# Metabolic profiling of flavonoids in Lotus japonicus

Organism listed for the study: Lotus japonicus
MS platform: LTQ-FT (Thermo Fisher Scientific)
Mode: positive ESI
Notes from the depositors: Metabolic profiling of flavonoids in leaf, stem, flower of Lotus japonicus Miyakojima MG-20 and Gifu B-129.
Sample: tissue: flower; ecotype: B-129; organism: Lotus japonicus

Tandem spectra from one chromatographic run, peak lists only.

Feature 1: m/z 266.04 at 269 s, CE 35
* 234.10 -> 2
* 249.07 -> 100

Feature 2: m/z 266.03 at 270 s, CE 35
* 234.22 -> 2
* 249.13 -> 100

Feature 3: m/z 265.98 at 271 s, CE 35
* 249.02 -> 100

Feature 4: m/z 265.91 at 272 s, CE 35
* 248.99 -> 100

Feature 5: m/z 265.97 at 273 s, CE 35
* 249.05 -> 100

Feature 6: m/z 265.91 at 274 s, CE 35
* 249.05 -> 100

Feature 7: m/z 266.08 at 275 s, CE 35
* 249.06 -> 100

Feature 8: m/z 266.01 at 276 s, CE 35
* 249.08 -> 100

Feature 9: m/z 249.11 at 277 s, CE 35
* 101.06 -> 6
* 114.95 -> 31
* 116.14 -> 2
* 117.12 -> 11
* 173.04 -> 100
* 174.01 -> 5
* 175.04 -> 7
* 231.08 -> 5

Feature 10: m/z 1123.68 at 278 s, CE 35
* 994.54 -> 7
* 995.60 -> 4
* 1037.60 -> 4
* 1065.60 -> 100
* 1066.63 -> 58
* 1067.62 -> 21
* 1095.59 -> 4
* 1105.64 -> 23
* 1106.65 -> 14
* 1107.76 -> 6

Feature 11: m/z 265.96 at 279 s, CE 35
* 248.54 -> 8
* 249.14 -> 100

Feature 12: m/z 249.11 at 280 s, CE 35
* 101.02 -> 5
* 114.99 -> 35
* 117.01 -> 13
* 172.98 -> 100
* 174.13 -> 5
* 175.11 -> 7
* 231.11 -> 5

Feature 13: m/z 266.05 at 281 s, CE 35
* 223.95 -> 8
* 225.08 -> 4
* 226.07 -> 2
* 249.05 -> 100

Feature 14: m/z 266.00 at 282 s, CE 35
* 223.97 -> 31
* 225.00 -> 8
* 226.05 -> 5
* 241.83 -> 5
* 249.11 -> 100

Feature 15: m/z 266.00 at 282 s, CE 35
* 223.95 -> 60
* 224.96 -> 21
* 226.01 -> 11
* 241.79 -> 11
* 242.90 -> 3
* 243.95 -> 3
* 249.10 -> 100

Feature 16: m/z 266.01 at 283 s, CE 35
* 223.95 -> 100
* 224.93 -> 34
* 225.97 -> 20
* 241.84 -> 19
* 242.80 -> 6
* 243.86 -> 4
* 247.14 -> 2
* 249.12 -> 100

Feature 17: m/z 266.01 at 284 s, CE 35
* 223.95 -> 100
* 224.92 -> 29
* 225.98 -> 20
* 241.79 -> 18
* 242.76 -> 6
* 243.77 -> 4
* 249.04 -> 67

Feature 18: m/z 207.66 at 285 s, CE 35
* 88.95 -> 25
* 133.09 -> 47
* 134.15 -> 3
* 137.09 -> 4
* 145.05 -> 34
* 146.15 -> 2
* 151.06 -> 100
* 152.17 -> 5
* 166.32 -> 7
* 166.97 -> 23
* 177.01 -> 27
* 187.18 -> 6
* 189.13 -> 6
* 191.10 -> 26
* 202.11 -> 2

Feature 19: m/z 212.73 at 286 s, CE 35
* 166.83 -> 100
* 171.17 -> 4
* 171.96 -> 11

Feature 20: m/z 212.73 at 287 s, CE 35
* 166.80 -> 100
* 171.30 -> 4
* 172.03 -> 10

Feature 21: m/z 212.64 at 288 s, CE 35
* 166.82 -> 100
* 171.27 -> 4
* 171.96 -> 11

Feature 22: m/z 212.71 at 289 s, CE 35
* 166.80 -> 100
* 170.07 -> 2
* 171.28 -> 4
* 171.93 -> 10

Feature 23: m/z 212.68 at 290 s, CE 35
* 166.83 -> 100
* 171.20 -> 4
* 171.91 -> 10

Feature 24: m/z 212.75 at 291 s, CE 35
* 166.84 -> 100
* 171.18 -> 4
* 171.88 -> 11

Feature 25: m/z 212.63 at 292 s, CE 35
* 166.82 -> 100
* 170.08 -> 3
* 171.30 -> 4
* 172.01 -> 9

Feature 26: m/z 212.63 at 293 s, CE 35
* 166.86 -> 100
* 170.01 -> 2
* 171.22 -> 4
* 171.85 -> 10

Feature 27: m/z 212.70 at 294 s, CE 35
* 166.82 -> 100
* 171.22 -> 2
* 171.98 -> 11

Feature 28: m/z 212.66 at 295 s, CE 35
* 166.83 -> 100
* 171.19 -> 4
* 171.99 -> 11

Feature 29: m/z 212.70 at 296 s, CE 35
* 166.80 -> 100
* 171.25 -> 3
* 171.90 -> 10

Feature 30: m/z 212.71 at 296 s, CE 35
* 166.83 -> 100
* 171.22 -> 3
* 171.90 -> 10

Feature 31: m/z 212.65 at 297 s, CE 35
* 166.95 -> 100
* 171.22 -> 3
* 171.99 -> 11

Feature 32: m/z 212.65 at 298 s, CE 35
* 166.94 -> 100
* 171.23 -> 4
* 171.84 -> 9

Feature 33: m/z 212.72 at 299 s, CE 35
* 166.84 -> 100
* 171.16 -> 3
* 171.98 -> 11

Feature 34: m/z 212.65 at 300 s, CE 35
* 166.86 -> 100
* 171.16 -> 3
* 171.84 -> 12

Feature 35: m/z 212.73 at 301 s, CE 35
* 166.91 -> 100
* 171.20 -> 3
* 171.90 -> 10

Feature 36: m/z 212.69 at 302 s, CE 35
* 166.34 -> 12
* 166.95 -> 100
* 171.24 -> 4
* 171.93 -> 12

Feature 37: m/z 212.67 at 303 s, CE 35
* 166.78 -> 100
* 171.26 -> 4
* 172.02 -> 10

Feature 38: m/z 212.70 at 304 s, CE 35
* 166.83 -> 100
* 171.16 -> 4
* 171.99 -> 10

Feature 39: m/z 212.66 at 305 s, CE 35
* 166.79 -> 100
* 169.99 -> 2
* 171.18 -> 4
* 172.00 -> 11

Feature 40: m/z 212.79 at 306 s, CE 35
* 166.87 -> 100
* 171.80 -> 14

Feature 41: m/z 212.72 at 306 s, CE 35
* 166.80 -> 100
* 171.29 -> 4
* 171.96 -> 9

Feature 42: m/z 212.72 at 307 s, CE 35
* 166.85 -> 100
* 171.19 -> 4
* 171.87 -> 11

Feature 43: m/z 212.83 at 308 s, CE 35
* 166.85 -> 100
* 171.18 -> 4
* 171.90 -> 10

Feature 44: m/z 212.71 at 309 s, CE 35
* 166.84 -> 100
* 171.21 -> 4
* 171.97 -> 11

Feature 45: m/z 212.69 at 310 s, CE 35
* 166.85 -> 100
* 170.15 -> 2
* 171.29 -> 4
* 171.94 -> 10

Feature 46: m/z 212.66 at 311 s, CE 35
* 166.79 -> 100
* 170.11 -> 2
* 171.25 -> 4
* 172.01 -> 11

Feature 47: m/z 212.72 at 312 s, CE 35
* 166.84 -> 100
* 171.25 -> 4
* 171.91 -> 10

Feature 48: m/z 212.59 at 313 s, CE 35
* 166.85 -> 100
* 170.01 -> 2
* 171.23 -> 4
* 171.99 -> 11

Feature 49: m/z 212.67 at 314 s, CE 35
* 166.92 -> 100
* 171.20 -> 4
* 171.95 -> 9

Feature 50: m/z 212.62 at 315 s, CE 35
* 166.82 -> 100
* 170.04 -> 2
* 171.21 -> 4
* 171.92 -> 12

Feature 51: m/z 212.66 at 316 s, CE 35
* 166.79 -> 100
* 171.24 -> 3
* 171.88 -> 10

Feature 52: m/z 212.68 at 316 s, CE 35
* 166.83 -> 100
* 171.26 -> 3
* 172.06 -> 10

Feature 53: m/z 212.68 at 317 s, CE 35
* 166.84 -> 100
* 171.23 -> 4
* 171.98 -> 11

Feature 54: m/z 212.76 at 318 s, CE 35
* 166.83 -> 100
* 171.25 -> 3
* 171.98 -> 10

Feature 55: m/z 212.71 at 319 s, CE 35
* 166.82 -> 100
* 170.03 -> 3
* 171.31 -> 4
* 171.95 -> 11

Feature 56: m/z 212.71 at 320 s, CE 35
* 166.83 -> 100
* 171.20 -> 4
* 171.97 -> 11

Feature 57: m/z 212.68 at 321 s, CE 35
* 166.81 -> 100
* 170.02 -> 2
* 171.27 -> 5
* 172.03 -> 10

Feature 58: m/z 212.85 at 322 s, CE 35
* 166.82 -> 100
* 171.24 -> 3
* 172.00 -> 10

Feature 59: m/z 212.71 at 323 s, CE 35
* 166.81 -> 100
* 171.31 -> 4
* 171.95 -> 10

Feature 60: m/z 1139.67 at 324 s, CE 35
* 1010.50 -> 4
* 1011.53 -> 4
* 1053.59 -> 4
* 1054.66 -> 3
* 1081.63 -> 100
* 1082.57 -> 58
* 1083.66 -> 27
* 1111.58 -> 3
* 1121.56 -> 38
* 1122.59 -> 24
* 1123.70 -> 10

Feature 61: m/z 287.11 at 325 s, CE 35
* 185.21 -> 24
* 240.10 -> 27
* 241.04 -> 31
* 244.21 -> 57
* 246.95 -> 18
* 250.05 -> 16
* 251.24 -> 19
* 258.17 -> 21
* 265.61 -> 100
* 266.61 -> 94
* 267.23 -> 41
* 269.04 -> 32
* 271.05 -> 16
* 272.24 -> 27
* 273.93 -> 22
* 275.67 -> 23
* 276.47 -> 15
* 279.53 -> 29

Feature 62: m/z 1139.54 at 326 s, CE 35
* 1010.50 -> 5
* 1053.56 -> 3
* 1054.52 -> 3
* 1081.58 -> 100
* 1082.54 -> 63
* 1083.68 -> 27
* 1111.62 -> 3
* 1121.57 -> 39
* 1122.64 -> 28
* 1123.58 -> 9

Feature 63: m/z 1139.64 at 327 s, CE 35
* 1010.49 -> 4
* 1011.53 -> 3
* 1081.59 -> 100
* 1082.63 -> 63
* 1083.64 -> 20
* 1111.58 -> 4
* 1121.63 -> 36
* 1122.61 -> 25
* 1123.69 -> 8

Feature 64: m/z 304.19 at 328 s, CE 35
* 258.97 -> 2
* 286.16 -> 100
* 287.19 -> 13

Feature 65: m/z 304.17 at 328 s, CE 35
* 286.11 -> 100
* 287.13 -> 14

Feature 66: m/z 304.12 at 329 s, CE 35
* 286.18 -> 100
* 287.17 -> 13

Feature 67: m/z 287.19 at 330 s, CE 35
* 86.05 -> 16
* 123.00 -> 100
* 168.04 -> 36
* 179.11 -> 11
* 185.11 -> 65
* 186.21 -> 85
* 196.09 -> 54
* 197.20 -> 45
* 201.98 -> 10
* 212.93 -> 41
* 215.11 -> 23
* 224.00 -> 60
* 241.12 -> 28
* 243.19 -> 17
* 258.16 -> 58
* 268.38 -> 27
* 270.15 -> 51
* 276.51 -> 48

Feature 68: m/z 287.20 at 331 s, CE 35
* 122.96 -> 100
* 124.38 -> 17
* 173.93 -> 2
* 185.14 -> 37
* 186.04 -> 24
* 190.97 -> 5
* 212.84 -> 30
* 214.68 -> 3
* 223.71 -> 14
* 224.43 -> 4
* 241.13 -> 29
* 258.32 -> 9
* 260.83 -> 4
* 268.98 -> 4

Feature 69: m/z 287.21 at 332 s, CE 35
* 122.94 -> 54
* 123.97 -> 2
* 124.75 -> 8
* 129.18 -> 3
* 173.96 -> 22
* 185.19 -> 22
* 186.26 -> 12
* 198.20 -> 7
* 202.74 -> 2
* 212.89 -> 100
* 214.97 -> 6
* 244.25 -> 16
* 259.20 -> 4
* 268.12 -> 4
* 268.97 -> 28

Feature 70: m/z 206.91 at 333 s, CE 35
* 122.86 -> 100
* 151.03 -> 2

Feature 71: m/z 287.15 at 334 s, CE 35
* 116.84 -> 3
* 122.99 -> 15
* 185.91 -> 7
* 212.89 -> 100
* 223.24 -> 4
* 223.89 -> 3
* 268.56 -> 4
* 269.16 -> 4
* 269.93 -> 3

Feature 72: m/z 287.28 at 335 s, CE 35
* 122.88 -> 8
* 196.31 -> 5
* 212.88 -> 100
* 214.88 -> 16
* 225.17 -> 2
* 241.23 -> 3
* 267.95 -> 4

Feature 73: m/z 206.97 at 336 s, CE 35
* 122.87 -> 100

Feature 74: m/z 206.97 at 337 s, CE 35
* 122.84 -> 100
